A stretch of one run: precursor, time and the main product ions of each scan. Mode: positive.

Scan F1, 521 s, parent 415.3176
strong (>30%): 55.911 116.088 119.121 149.143 172.171 177.085 207.254 217.223 297.322 331.319 340.388 341.317 356.249 395.450

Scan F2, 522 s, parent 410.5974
strong (>30%): 93.097 95.114 107.114 108.130 109.099 123.155 137.138 175.207 204.259 205.119 211.204 214.768 224.198 259.256

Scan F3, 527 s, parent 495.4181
strong (>30%): 495.418
medium (5-30%): 109.135 137.128 159.164 184.090 193.016 197.139 211.161 221.005 221.183 223.239 244.913 347.252 417.353

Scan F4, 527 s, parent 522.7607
strong (>30%): 522.760
medium (5-30%): 133.146 137.111 137.173 139.117 149.171 298.254 446.521 449.441 479.412 506.702 519.552 520.466 520.651

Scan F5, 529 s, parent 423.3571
strong (>30%): 109.135 142.991 169.150 257.225 311.235 363.322 403.394 421.405 423.357
medium (5-30%): 154.033 219.122 309.223 420.404 421.315

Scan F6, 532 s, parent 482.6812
strong (>30%): 482.678
medium (5-30%): 104.139 111.112 133.025 153.101 184.130 193.135 243.306 279.177 313.092 426.322 464.660 465.656 480.696

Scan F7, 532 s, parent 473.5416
strong (>30%): 389.436 457.478 471.436 471.486 473.544
medium (5-30%): 123.153 137.175 151.193 223.245 289.208 306.729 387.342 389.389 413.426

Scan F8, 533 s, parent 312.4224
strong (>30%): 103.092 125.029 129.110 141.098 142.107 154.115 161.149 188.103 205.119 207.156 207.182 208.172 238.969 254.230

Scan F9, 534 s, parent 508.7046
strong (>30%): 508.703
weak (<5%): 109.099 123.155 164.209 179.165 209.109 245.010 251.199 295.268 358.296 492.702 493.705 505.492 506.489

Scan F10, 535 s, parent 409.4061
strong (>30%): 98.090 100.097 121.094 144.113 235.208 289.127 307.245 319.332 319.845 334.344 351.830 376.431 407.337 407.413

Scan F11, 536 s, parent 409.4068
strong (>30%): 116.109 144.069 172.170 210.106 220.213 231.202 233.192 263.233 273.129 279.252 309.241 331.363 344.816 407.365

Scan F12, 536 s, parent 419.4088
strong (>30%): 155.060 293.232 417.382 419.408
medium (5-30%): 131.128 139.121 155.120 193.138 223.158 347.308 351.334 361.346 363.339 373.336

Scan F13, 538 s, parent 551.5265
strong (>30%): 122.987 135.101 139.121 185.142 207.125 225.153 237.237 243.165 278.982 323.282 379.329 490.405 549.608 551.531

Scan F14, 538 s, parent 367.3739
strong (>30%): 78.058 107.118 110.093 112.954 123.150 127.078 151.189 175.099 187.086 235.233 284.958 301.197 321.070 331.323

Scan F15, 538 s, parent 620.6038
strong (>30%): 162.157 186.156 232.196 279.203 289.272 364.380 432.952 459.212 510.720 524.751 546.000 617.636 618.616 618.664

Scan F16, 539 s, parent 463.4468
strong (>30%): 167.196 351.292 353.308 461.438 463.449
medium (5-30%): 123.077 133.034 165.213 216.967 261.234 263.256 322.206 381.391 461.535

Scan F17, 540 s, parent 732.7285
strong (>30%): 730.661 732.724
medium (5-30%): 108.072 144.117 193.179 262.101 273.224 283.170 296.209 333.257 364.403 377.339 478.476 576.469

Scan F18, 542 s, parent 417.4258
strong (>30%): 99.124 149.064 153.133 155.063 172.164 178.220 191.245 205.147 217.190 305.340 333.297 361.338 387.342 417.426

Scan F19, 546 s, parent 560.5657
strong (>30%): 197.139 388.367 500.528 558.547 560.566
medium (5-30%): 179.124 239.164 254.218 336.254 391.327 448.405 452.368 501.545 503.486

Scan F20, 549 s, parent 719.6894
strong (>30%): 719.695
medium (5-30%): 101.093 205.216 242.995 249.187 252.181 314.026 352.999 380.862 392.443 423.348 440.352 446.484 716.602

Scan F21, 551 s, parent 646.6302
strong (>30%): 280.238 646.628
medium (5-30%): 123.122 195.168 196.243 241.187 347.381 505.529 585.580 586.590 644.613 644.621 644.680 644.733

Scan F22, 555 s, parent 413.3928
strong (>30%): 109.136 135.085 189.076 300.264 301.236
medium (5-30%): 104.140 109.063 137.177 157.147 180.131 227.021 252.169 317.243 334.321

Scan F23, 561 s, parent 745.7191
strong (>30%): 167.163 271.060 335.273 379.339 405.454 406.445 413.397 479.404 632.608 664.694 685.709 743.670 743.738 745.723

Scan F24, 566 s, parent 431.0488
strong (>30%): 159.014 160.019 167.155 172.164 227.021 261.235 272.241 414.349 429.461 429.496
medium (5-30%): 193.143 221.190 263.268 292.106

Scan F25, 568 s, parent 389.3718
strong (>30%): 331.282 389.373
medium (5-30%): 83.089 105.027 110.139 123.119 215.186 251.158 303.215 329.315 333.279 355.280 387.345 387.400

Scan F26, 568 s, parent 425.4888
strong (>30%): 423.355 425.489
medium (5-30%): 111.148 123.153 135.076 160.133 179.127 189.182 195.157 276.286 334.257 337.262 348.927 351.262

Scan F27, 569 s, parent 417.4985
strong (>30%): 105.101 117.123 149.028 149.137 153.138 185.074 251.230 273.293 282.133 333.337 349.288 360.375 402.319 417.503

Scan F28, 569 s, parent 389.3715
strong (>30%): 389.367
medium (5-30%): 149.079 184.941 185.042 193.150 216.171 235.196 252.959 323.253 329.286 332.284 374.372 387.355 387.408

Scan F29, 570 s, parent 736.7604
strong (>30%): 117.121 137.052 217.177 227.024 271.124 274.234 295.038 301.262 335.334 438.920 627.628 645.354 652.113 733.789

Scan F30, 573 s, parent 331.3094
strong (>30%): 331.307
medium (5-30%): 107.118 121.103 129.128 139.121 139.154 145.141 168.147 179.035 215.162 216.238 261.228 271.172 276.243

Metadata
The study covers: Acropora, Porites
Mass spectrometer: maXis
This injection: method: maXis qTOF positive mode; transect sample: E; extract: 70% methanol; material: coral or algae tissue disc; setting: Vostok island
Title: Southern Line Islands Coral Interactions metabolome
